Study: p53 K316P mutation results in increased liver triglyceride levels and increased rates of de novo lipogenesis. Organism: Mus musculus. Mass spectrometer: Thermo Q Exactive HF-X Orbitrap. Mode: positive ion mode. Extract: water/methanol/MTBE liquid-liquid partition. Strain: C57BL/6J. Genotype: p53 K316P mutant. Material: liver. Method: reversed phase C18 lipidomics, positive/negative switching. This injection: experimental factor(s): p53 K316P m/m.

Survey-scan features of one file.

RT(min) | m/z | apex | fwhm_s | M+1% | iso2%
15.92 | 1091.0332 | 1.4e6 | 7 | 62 | -
15.92 | 1383.2358 | 1.2e6 | 12 | 95 | -
15.92 | 1117.0484 | 9.9e5 | 9 | 60 | -
15.92 | 887.7892 | 7.9e5 | 9 | - | -
15.92 | 785.5885 | 5.2e5 | 69 | - | -
15.92 | 814.6283 | 3.8e5 | 14 | - | -
15.94 | 1040.9579 | 2.2e6 | 15 | 68 | 29
15.94 | 715.6612 | 2.0e6 | 14 | 56 | -
15.94 | 791.7493 | 1.4e6 | 7 | 47 | -
15.94 | 1065.0185 | 1.0e6 | 5 | 84 | -
15.94 | 817.7654 | 6.3e5 | 9 | - | -
15.96 | 996.9363 | 1.1e6 | 9 | 71 | -
15.96 | 743.6901 | 4.4e5 | 6 | - | -
15.99 | 1014.9436 | 1.0e7 | 12 | 72 | 28
15.99 | 993.8841 | 3.2e6 | 10 | 63 | 20
15.99 | 1193.1131 | 1.3e6 | 7 | 94 | -
15.99 | 1009.8572 | 1.0e6 | 9 | 86 | -
15.99 | 1067.9776 | 1.0e6 | 11 | - | -
15.99 | 1019.8994 | 8.7e5 | 11 | 68 | -
15.99 | 932.9043 | 6.1e5 | 7 | - | -
16.01 | 689.6453 | 1.7e7 | 9 | 50 | 16
16.01 | 717.6762 | 1.3e6 | 11 | 46 | -
16.01 | 633.6186 | 1.2e6 | 9 | 47 | -
16.01 | 1073.0235 | 1.2e6 | 9 | 63 | -
16.01 | 1059.0069 | 1.0e6 | 12 | 74 | -
16.01 | 822.8259 | 8.6e5 | 12 | 70 | -
16.01 | 734.5707 | 4.6e5 | 17 | - | -
16.03 | 663.6295 | 8.9e6 | 7 | 52 | 13
16.03 | 967.8670 | 3.1e6 | 9 | 78 | 33
16.03 | 1047.0066 | 1.2e6 | 7 | 74 | -
16.03 | 906.8898 | 1.1e6 | 7 | 81 | -
16.03 | 1032.9879 | 9.2e5 | 12 | 81 | -
16.03 | 983.8383 | 8.4e5 | 6 | - | -
16.03 | 411.3475 | 8.0e5 | 122 | - | -
16.03 | 1187.0893 | 7.4e5 | 9 | 67 | -
16.03 | 1508.2925 | 4.5e5 | 9 | - | -
16.03 | 483.3686 | 4.1e5 | 32 | - | -
16.06 | 936.8967 | 9.2e6 | 7 | 65 | 24
16.06 | 607.6033 | 2.4e6 | 10 | 45 | -
16.06 | 942.8483 | 1.2e6 | 33 | 48 | -
16.06 | 1092.9873 | 1.0e6 | 9 | - | -
16.06 | 941.8495 | 9.8e5 | 10 | - | -
16.06 | 579.5717 | 9.7e5 | 10 | - | -
16.06 | 1161.0752 | 9.7e5 | 11 | 81 | -
16.06 | 1482.2753 | 6.6e5 | 11 | - | -
16.06 | 591.5359 | 6.5e5 | 45 | - | -
16.06 | 762.5956 | 4.0e5 | 12 | - | -
16.08 | 1178.1005 | 6.2e6 | 7 | 89 | 40
16.08 | 1200.0814 | 2.3e6 | 7 | 82 | 43
16.08 | 1216.0555 | 2.2e6 | 7 | 93 | 52
16.08 | 944.8626 | 8.4e5 | 83 | 69 | -
16.08 | 635.6337 | 8.3e5 | 7 | - | -
16.08 | 1913.5465 | 6.8e5 | 9 | 143 | -
16.08 | 1699.2435 | 4.8e5 | 10 | - | -
16.08 | 1213.1080 | 4.7e5 | 9 | 83 | -
16.08 | 929.7573 | 3.9e5 | 31 | - | -
16.11 | 888.8764 | 1.4e6 | 8 | 77 | -
16.11 | 1319.0916 | 9.7e5 | 7 | 75 | -
16.11 | 1548.3461 | 5.5e5 | 7 | - | -
16.11 | 566.5232 | 3.9e5 | 34 | - | -
16.13 | 645.6191 | 2.6e6 | 11 | - | -
16.13 | 1281.0745 | 1.2e6 | 7 | 96 | 56
16.13 | 1293.0772 | 1.2e6 | 7 | 99 | -
16.13 | 589.5928 | 1.1e6 | 13 | - | -
16.13 | 701.6821 | 7.9e5 | 6 | - | -
16.13 | 1054.9745 | 7.6e5 | 12 | - | -
16.13 | 1870.5071 | 7.1e5 | 12 | 126 | -
16.13 | 818.7244 | 5.1e5 | 84 | - | -
16.13 | 1435.2695 | 4.5e5 | 10 | - | -
16.13 | 816.6421 | 4.3e5 | 87 | - | -
16.15 | 673.6503 | 5.9e6 | 8 | 51 | -
16.15 | 972.9364 | 2.5e6 | 11 | 65 | 30
16.15 | 862.8597 | 1.8e6 | 10 | 57 | -
16.15 | 1080.9898 | 1.1e6 | 7 | 52 | -
16.15 | 1028.9587 | 9.8e5 | 14 | 71 | -
16.15 | 1871.0040 | 7.7e5 | 8 | 115 | -
16.15 | 955.9070 | 5.0e5 | 8 | - | -
16.15 | 977.8839 | 5.0e5 | 7 | - | -
16.17 | 619.6032 | 1.7e7 | 10 | 46 | -
16.17 | 946.9182 | 1.0e7 | 8 | 70 | 23
16.17 | 951.8723 | 3.0e6 | 8 | 74 | 25
16.17 | 1002.9431 | 2.7e6 | 11 | 62 | 27
16.17 | 929.8914 | 1.8e6 | 7 | 58 | -
16.17 | 1359.2386 | 1.0e6 | 10 | 89 | 53
16.17 | 967.8480 | 9.3e5 | 7 | - | -
16.17 | 1031.0170 | 7.5e5 | 6 | 78 | -
16.17 | 1437.2768 | 5.4e5 | 7 | - | -
16.17 | 591.6077 | 4.9e5 | 8 | - | -
16.17 | 535.5456 | 4.6e5 | 8 | - | -
16.20 | 647.6344 | 1.7e7 | 8 | 48 | -
16.20 | 976.9269 | 2.9e6 | 10 | 71 | 23
16.20 | 675.6641 | 2.3e6 | 10 | 52 | -
16.20 | 1385.2524 | 1.5e6 | 11 | 100 | 50
16.20 | 836.8432 | 1.4e6 | 10 | 58 | -
16.20 | 1092.9713 | 1.3e6 | 5 | 88 | -
16.20 | 339.3455 | 1.3e6 | 145 | - | -
16.20 | 563.5767 | 1.1e6 | 11 | - | -
16.20 | 1411.2706 | 9.4e5 | 11 | 85 | 47
16.20 | 1075.9434 | 9.4e5 | 7 | 80 | -
16.20 | 703.6605 | 8.9e5 | 10 | - | -
16.20 | 789.6155 | 5.8e5 | 106 | - | -
16.20 | 738.6614 | 5.3e5 | 101 | - | -
16.22 | 1049.9277 | 1.6e7 | 7 | 80 | 32
16.22 | 1066.9542 | 1.5e7 | 7 | 76 | 30
16.22 | 920.9021 | 8.4e6 | 8 | 67 | 23
16.22 | 793.6851 | 4.1e6 | 8 | 56 | 15
16.22 | 925.8577 | 3.6e6 | 7 | 64 | -
16.22 | 1151.0481 | 3.3e6 | 8 | 98 | 40
16.22 | 1071.9095 | 3.1e6 | 8 | 90 | 42
16.22 | 1137.0328 | 2.8e6 | 7 | 81 | 38
16.22 | 903.8761 | 1.3e6 | 7 | 71 | -
16.22 | 537.4472 | 1.1e6 | 8 | - | -
16.22 | 1119.0047 | 8.8e5 | 7 | 72 | -
16.22 | 941.8317 | 8.3e5 | 10 | - | -
16.22 | 1087.8809 | 5.6e5 | 5 | - | -
16.22 | 566.6240 | 4.0e5 | 83 | - | -
16.24 | 593.5875 | 9.4e6 | 8 | 42 | 10
16.24 | 950.9116 | 2.4e6 | 14 | 59 | -
16.24 | 1114.8274 | 4.6e5 | 18 | - | -
16.24 | 603.6087 | 4.1e5 | 9 | - | -
16.27 | 621.6188 | 1.3e7 | 9 | 43 | 11
16.27 | 649.6460 | 2.4e6 | 11 | 48 | -
16.27 | 682.5992 | 8.1e5 | 124 | - | -
16.27 | 1090.9532 | 7.1e5 | 7 | 84 | -
16.27 | 577.5909 | 4.9e5 | 10 | - | -
16.29 | 894.8875 | 2.8e6 | 7 | 64 | -
16.29 | 899.8421 | 1.1e6 | 6 | - | -
16.29 | 876.8779 | 7.2e5 | 11 | - | -
16.29 | 1246.0795 | 5.8e5 | 6 | - | -
16.29 | 1217.1196 | 4.9e5 | 7 | - | -
16.29 | 1093.0489 | 4.8e5 | 6 | - | -
16.29 | 809.7435 | 4.6e5 | 94 | - | -
16.31 | 1068.9925 | 2.2e6 | 7 | 92 | 39
16.31 | 1191.1012 | 1.1e6 | 10 | 81 | -
16.31 | 1271.0897 | 5.1e5 | 11 | 126 | -
16.31 | 743.6904 | 5.0e5 | 15 | - | -
16.31 | 771.7231 | 4.5e5 | 8 | - | -
16.34 | 1016.9597 | 6.0e6 | 11 | 68 | 27
16.34 | 1042.9752 | 2.9e6 | 11 | 76 | 29
16.34 | 1951.0474 | 8.1e5 | 10 | 143 | -
16.34 | 1699.2405 | 5.2e5 | 63 | - | -
16.34 | 455.3883 | 4.9e5 | 79 | - | -
16.34 | 1021.9133 | 4.9e5 | 7 | - | -
16.34 | 637.4690 | 4.5e5 | 20 | - | -
16.34 | 321.3155 | 4.2e5 | 84 | - | -
16.36 | 1095.0069 | 5.1e6 | 8 | 82 | 37
16.36 | 717.6769 | 1.7e6 | 10 | 59 | -
16.36 | 798.7439 | 7.5e5 | 8 | - | -
16.36 | 1145.0201 | 6.7e5 | 8 | 98 | -
16.36 | 661.6504 | 6.2e5 | 7 | 62 | -
16.39 | 990.9438 | 9.3e6 | 7 | 67 | 25
16.39 | 1277.1681 | 1.5e6 | 7 | 108 | 61
16.39 | 1226.1370 | 8.6e5 | 5 | 114 | -
16.39 | 607.6032 | 8.1e5 | 13 | 58 | -
16.39 | 995.8987 | 7.3e5 | 5 | 70 | -
16.41 | 1261.1747 | 2.7e6 | 7 | 103 | -
16.41 | 691.6603 | 2.6e6 | 10 | 51 | 14
16.41 | 934.9216 | 8.1e5 | 10 | 69 | -
16.41 | 970.8789 | 6.6e5 | 43 | - | -
16.41 | 850.8543 | 5.9e5 | 10 | - | -
16.43 | 964.9277 | 4.6e6 | 8 | 75 | 29
16.43 | 1121.0221 | 1.5e6 | 17 | 82 | -
16.43 | 1171.0378 | 1.2e6 | 7 | 99 | -
16.43 | 969.8718 | 5.7e5 | 25 | - | -
16.43 | 826.7760 | 4.8e5 | 8 | - | -
16.43 | 1352.3739 | 4.4e5 | 10 | - | -
16.45 | 635.6341 | 9.9e5 | 10 | 55 | -
16.45 | 1907.5140 | 7.4e5 | 6 | 122 | 85
16.45 | 1908.0134 | 7.3e5 | 11 | 124 | -
16.45 | 1387.2675 | 5.9e5 | 10 | 104 | -
16.45 | 916.9078 | 5.5e5 | 7 | - | -
16.45 | 1321.1081 | 4.2e5 | 11 | 93 | -
16.48 | 673.6500 | 2.2e6 | 10 | - | -
16.48 | 1000.9653 | 1.1e6 | 10 | 79 | -
16.48 | 1283.0915 | 1.0e6 | 6 | - | -
16.48 | 1296.0957 | 8.6e5 | 6 | 55 | -
16.48 | 1140.8224 | 4.0e5 | 34 | - | -
16.50 | 1083.0066 | 1.9e6 | 10 | 55 | -
16.50 | 701.6816 | 1.4e6 | 7 | 56 | -
16.50 | 1165.0886 | 8.2e5 | 6 | - | -
16.50 | 890.8905 | 7.8e5 | 13 | 61 | -
16.50 | 290.2693 | 7.5e5 | 128 | - | -
16.50 | 1008.7421 | 6.0e5 | 105 | - | -
16.50 | 892.8339 | 5.7e5 | 15 | - | -
16.50 | 992.7480 | 5.6e5 | 102 | - | -
16.50 | 1413.2858 | 5.3e5 | 13 | 108 | -
16.50 | 556.4426 | 5.0e5 | 99 | - | -
16.50 | 366.1094 | 4.6e5 | 84 | - | -
16.50 | 783.7261 | 4.5e5 | 83 | - | -
16.50 | 341.1782 | 4.4e5 | 39 | - | -
16.50 | 920.6873 | 4.2e5 | 53 | - | -
16.50 | 493.4257 | 4.2e5 | 99 | - | -
16.50 | 1212.8788 | 4.1e5 | 89 | - | -
16.50 | 835.7598 | 4.0e5 | 8 | - | -
16.50 | 972.8946 | 4.0e5 | 61 | - | -
16.50 | 766.5359 | 3.9e5 | 42 | - | -
16.53 | 1246.1624 | 1.9e7 | 7 | 103 | 50
16.53 | 1268.1412 | 6.9e6 | 9 | 102 | 55
16.53 | 1284.1185 | 5.5e6 | 7 | 101 | 61
16.53 | 974.9498 | 3.4e6 | 8 | 69 | 28
16.53 | 1109.0228 | 2.2e6 | 8 | 96 | 44
16.53 | 811.7571 | 1.1e6 | 14 | - | -
16.53 | 1056.9913 | 1.0e6 | 10 | 106 | -
16.53 | 1091.0151 | 8.6e5 | 6 | - | -
16.53 | 1090.0101 | 6.7e5 | 6 | - | -
16.53 | 817.7582 | 6.6e5 | 6 | - | -
16.53 | 1030.9743 | 6.5e5 | 13 | 75 | -
16.53 | 891.8286 | 5.3e5 | 8 | - | -
16.53 | 946.8761 | 5.1e5 | 65 | - | -
16.53 | 918.8492 | 5.0e5 | 15 | - | -
16.53 | 591.6080 | 4.8e5 | 11 | - | -
16.53 | 370.4323 | 4.3e5 | 76 | - | -
16.53 | 389.3976 | 4.2e5 | 76 | - | -
16.53 | 429.3192 | 4.1e5 | 93 | - | -
16.55 | 647.6345 | 6.6e6 | 10 | 50 | -
16.55 | 979.8990 | 1.0e6 | 7 | 71 | -
16.55 | 1064.9393 | 8.7e5 | 8 | 71 | -
16.55 | 1004.9570 | 8.3e5 | 11 | 72 | -
16.55 | 1273.1055 | 7.4e5 | 7 | 74 | -
16.55 | 1052.7688 | 5.1e5 | 101 | - | -
16.55 | 832.6370 | 4.8e5 | 96 | - | -
16.55 | 1256.9049 | 4.1e5 | 48 | - | -
16.57 | 675.6654 | 3.5e6 | 10 | 50 | -
16.57 | 1090.9530 | 1.3e6 | 8 | 81 | -
16.57 | 909.8679 | 4.1e5 | 25 | - | -
16.60 | 953.8866 | 1.1e6 | 13 | 80 | -
16.60 | 864.8756 | 8.8e5 | 7 | 61 | -
16.62 | 621.6190 | 3.2e6 | 10 | 47 | -
16.62 | 948.9336 | 2.9e6 | 10 | 70 | 22
16.62 | 1094.9854 | 2.3e6 | 7 | 76 | -
16.62 | 1077.9589 | 2.3e6 | 7 | 76 | 31
16.62 | 1147.0372 | 1.3e6 | 13 | 91 | -
16.62 | 978.9422 | 9.0e5 | 15 | 77 | -
16.62 | 1179.0816 | 6.4e5 | 5 | - | -
16.62 | 1099.9410 | 5.5e5 | 5 | - | -
16.62 | 734.5697 | 4.8e5 | 72 | - | -
16.62 | 1135.0372 | 4.5e5 | 11 | - | -
16.62 | 835.6052 | 4.4e5 | 24 | - | -
16.64 | 649.6504 | 3.4e6 | 8 | 44 | -
16.64 | 1092.9673 | 1.0e6 | 11 | 91 | -
16.64 | 677.6769 | 5.2e5 | 10 | - | -
16.66 | 922.9194 | 1.0e6 | 6 | 62 | -
16.69 | 1066.9545 | 1.2e7 | 8 | 79 | 32
16.69 | 793.6861 | 5.8e6 | 8 | 68 | 20
16.69 | 1049.9281 | 5.1e6 | 8 | 77 | 32
16.69 | 1151.0494 | 3.0e6 | 8 | 91 | 40
16.69 | 1071.9108 | 2.7e6 | 7 | 75 | 31
16.69 | 1137.0337 | 2.7e6 | 8 | 88 | 32
16.69 | 799.7540 | 1.3e6 | 7 | 55 | -
16.69 | 537.4472 | 9.6e5 | 10 | 47 | -
16.69 | 1088.8030 | 5.2e5 | 102 | - | -
16.69 | 771.7229 | 4.7e5 | 10 | - | -
16.69 | 1194.9039 | 3.9e5 | 66 | - | -
16.71 | 1097.0235 | 9.2e6 | 9 | 80 | 31
16.71 | 1071.0078 | 5.3e6 | 10 | 74 | 33
16.71 | 797.7405 | 2.0e6 | 10 | 52 | -
16.71 | 1044.9904 | 1.7e6 | 12 | 80 | 34
16.71 | 773.7388 | 6.4e5 | 7 | - | -
16.71 | 1101.9791 | 5.5e5 | 6 | - | -
16.71 | 1944.5278 | 5.5e5 | 10 | 129 | -
16.71 | 1944.0251 | 4.9e5 | 6 | 145 | -
16.71 | 1426.3932 | 4.8e5 | 8 | - | -
16.71 | 553.5109 | 4.3e5 | 56 | - | -
16.74 | 1123.0385 | 9.8e6 | 7 | 84 | 33
16.74 | 826.7747 | 1.3e6 | 10 | - | -
16.76 | 1173.0534 | 1.0e6 | 10 | 75 | -
16.76 | 809.5872 | 4.2e5 | 39 | - | -
16.78 | 1018.9747 | 1.7e6 | 10 | 81 | 32
16.78 | 1842.0123 | 4.0e5 | 6 | - | -
16.81 | 719.6913 | 4.9e5 | 7 | 64 | -
16.83 | 992.9586 | 2.0e6 | 9 | 78 | 26
16.83 | 1149.0529 | 1.7e6 | 19 | 69 | -
16.83 | 1199.0702 | 5.0e5 | 7 | - | -
16.86 | 1329.2367 | 2.1e6 | 7 | 103 | -
16.86 | 1345.2303 | 1.5e6 | 7 | 106 | 44
16.86 | 1294.1983 | 8.3e5 | 7 | 96 | -
16.86 | 701.6814 | 5.8e5 | 7 | - | -
16.88 | 813.7688 | 4.5e5 | 7 | - | -
16.88 | 637.4687 | 3.9e5 | 11 | - | -
16.90 | 1111.0377 | 3.5e6 | 9 | 78 | 33
16.90 | 1059.0060 | 7.1e5 | 13 | - | -
16.92 | 1085.0214 | 2.2e6 | 10 | 76 | 33
16.92 | 1002.9797 | 7.9e5 | 9 | 74 | -
16.92 | 812.7583 | 4.9e5 | 7 | - | -
16.92 | 1879.0220 | 4.4e5 | 6 | - | -
16.92 | 839.7885 | 4.4e5 | 21 | - | -
16.95 | 675.6653 | 9.9e5 | 11 | - | -
16.97 | 1798.2292 | 2.6e6 | 151 | 95 | 55
16.97 | 1092.9687 | 2.1e6 | 8 | 78 | -
16.97 | 296.2951 | 1.6e6 | 145 | - | -
16.97 | 1507.4361 | 5.8e5 | 6 | - | -
16.97 | 1036.7736 | 5.6e5 | 105 | - | -
16.97 | 269.2672 | 5.5e5 | 102 | - | -
16.97 | 703.6959 | 5.4e5 | 8 | - | -
16.97 | 860.6680 | 5.2e5 | 91 | - | -
16.97 | 1394.1688 | 5.2e5 | 6 | - | -
16.97 | 683.6022 | 4.1e5 | 56 | - | -
16.97 | 704.6958 | 4.1e5 | 8 | - | -
17.00 | 1314.2244 | 1.5e7 | 8 | 109 | 53
17.00 | 1336.2007 | 6.2e6 | 8 | 106 | 54
17.00 | 1137.0327 | 5.5e6 | 7 | 88 | 38
17.00 | 1352.1802 | 4.5e6 | 8 | 110 | 66
17.00 | 383.3160 | 1.0e6 | 138 | - | -
17.00 | 355.2846 | 7.6e5 | 129 | - | -
17.00 | 537.5381 | 7.3e5 | 93 | - | -
17.00 | 1232.1471 | 7.2e5 | 6 | - | -
17.00 | 892.9059 | 6.7e5 | 5 | 69 | -
17.00 | 1158.0691 | 6.5e5 | 6 | 80 | -
17.00 | 953.8837 | 5.5e5 | 6 | - | -
17.00 | 1163.0605 | 5.5e5 | 8 | - | -
17.00 | 1916.5330 | 5.4e5 | 5 | 82 | -
17.00 | 1201.0818 | 5.3e5 | 13 | - | -
17.00 | 1096.7949 | 5.1e5 | 80 | - | -
17.00 | 311.2947 | 4.9e5 | 56 | - | -
17.00 | 892.8327 | 4.7e5 | 8 | - | -
17.00 | 1006.9741 | 4.1e5 | 11 | - | -
17.00 | 993.7498 | 4.1e5 | 15 | - | -
17.00 | 1027.9575 | 4.0e5 | 7 | - | -
17.00 | 591.4973 | 3.9e5 | 46 | - | -
17.02 | 1151.0486 | 8.2e6 | 8 | 80 | 41
17.02 | 1049.9269 | 7.8e6 | 8 | 82 | 33
17.02 | 338.3420 | 5.5e6 | 158 | - | -
17.02 | 793.6847 | 4.8e6 | 8 | 56 | 17
17.02 | 1701.2559 | 1.2e6 | 153 | 60 | -
17.02 | 537.4465 | 1.1e6 | 8 | 45 | -
17.02 | 976.9625 | 1.1e6 | 8 | 54 | -
17.02 | 1071.9091 | 7.9e5 | 8 | 80 | -
17.02 | 710.6304 | 6.8e5 | 116 | - | -
17.02 | 1821.2148 | 5.8e5 | 84 | - | -
17.02 | 1500.4100 | 5.6e5 | 22 | 115 | 69
17.02 | 1165.0686 | 5.5e5 | 16 | - | -
17.02 | 269.2266 | 4.7e5 | 92 | - | -
17.02 | 751.5636 | 4.6e5 | 98 | - | -
17.02 | 1218.8467 | 4.6e5 | 103 | 86 | -
17.02 | 427.3904 | 4.5e5 | 76 | - | -
17.02 | 754.6927 | 4.5e5 | 8 | - | -
17.02 | 512.4168 | 4.2e5 | 66 | - | -
17.02 | 814.6274 | 4.2e5 | 77 | - | -
17.05 | 1175.0676 | 8.4e5 | 18 | 81 | -
17.05 | 649.6500 | 7.9e5 | 10 | 46 | -
17.05 | 1982.5313 | 5.3e5 | 11 | - | -
17.05 | 732.5495 | 4.6e5 | 58 | - | -
17.05 | 483.3683 | 4.3e5 | 55 | - | -
17.07 | 677.6822 | 9.1e5 | 5 | - | -
17.07 | 1982.0309 | 5.0e5 | 8 | 116 | -
17.09 | 1094.9851 | 1.8e6 | 11 | 76 | 35
17.09 | 799.7538 | 1.3e6 | 10 | 62 | -
17.09 | 1166.0689 | 4.6e5 | 15 | - | -
17.11 | 1125.0536 | 1.5e7 | 7 | 84 | 35
17.11 | 1073.0217 | 3.3e6 | 10 | 79 | 27
17.11 | 827.7843 | 2.3e6 | 8 | 56 | -
17.11 | 1130.0095 | 1.0e6 | 7 | 83 | -
17.11 | 1077.9590 | 9.8e5 | 8 | 66 | -
17.11 | 1544.4488 | 7.5e5 | 6 | 68 | 53
17.11 | 1826.2646 | 5.9e5 | 59 | - | -
17.11 | 1180.0850 | 4.6e5 | 7 | - | -
17.11 | 773.7385 | 4.5e5 | 7 | 67 | -
17.11 | 644.4952 | 3.9e5 | 67 | - | -
17.14 | 1099.0379 | 9.5e6 | 10 | 81 | 32
17.14 | 825.7715 | 3.2e6 | 11 | 59 | -
17.14 | 1543.4471 | 4.6e5 | 6 | - | -
17.16 | 1151.0685 | 4.7e6 | 8 | 79 | 38
17.16 | 801.7693 | 1.0e6 | 9 | 67 | -
17.16 | 1103.9934 | 7.3e5 | 8 | 70 | -
17.18 | 1047.0056 | 7.5e5 | 13 | 84 | -
17.18 | 469.4043 | 6.2e5 | 97 | - | -
17.18 | 854.8052 | 6.0e5 | 13 | - | -
17.18 | 1201.0855 | 5.0e5 | 7 | 90 | -
17.23 | 1020.9909 | 1.0e6 | 8 | 55 | -
17.23 | 929.7561 | 8.4e5 | 8 | - | -
17.23 | 954.8472 | 7.3e5 | 14 | - | -
17.23 | 869.7441 | 5.6e5 | 52 | - | -
17.23 | 980.8642 | 5.3e5 | 8 | - | -
17.23 | 910.7913 | 5.3e5 | 15 | - | -
17.23 | 649.5194 | 5.2e5 | 22 | - | -
17.23 | 624.5072 | 5.1e5 | 26 | - | -
17.23 | 885.7854 | 4.5e5 | 25 | - | -
17.23 | 813.6882 | 4.4e5 | 29 | - | -
17.23 | 827.7114 | 4.3e5 | 24 | - | -
17.23 | 548.4760 | 4.0e5 | 22 | - | -
17.25 | 1177.0835 | 8.6e5 | 11 | 89 | -
17.25 | 565.5684 | 5.6e5 | 69 | - | -
17.25 | 1080.9706 | 3.8e5 | 11 | - | -
17.27 | 1581.4571 | 4.6e5 | 8 | 106 | -
17.30 | 813.7702 | 5.3e5 | 10 | 47 | -
17.33 | 1087.0378 | 1.1e6 | 10 | 78 | 31
17.35 | 1139.0695 | 1.7e6 | 10 | 85 | 36
17.35 | 1113.0539 | 1.6e6 | 12 | 76 | 36
17.35 | 839.7879 | 4.0e5 | 17 | - | -
17.37 | 1397.2988 | 5.6e5 | 8 | 105 | -
17.37 | 1574.4271 | 4.1e5 | 8 | 107 | 101
17.42 | 1820.2133 | 6.8e5 | 93 | - | -
17.42 | 1827.2678 | 6.8e5 | 94 | 61 | -
17.42 | 1166.0769 | 6.6e5 | 12 | - | -
17.42 | 1114.8276 | 5.4e5 | 58 | - | -
17.42 | 360.3629 | 5.3e5 | 83 | - | -
17.42 | 887.6208 | 5.2e5 | 79 | - | -
17.42 | 1169.8547 | 4.9e5 | 59 | - | -
17.42 | 1796.2140 | 4.5e5 | 18 | - | -
17.42 | 1020.7786 | 4.2e5 | 26 | - | -
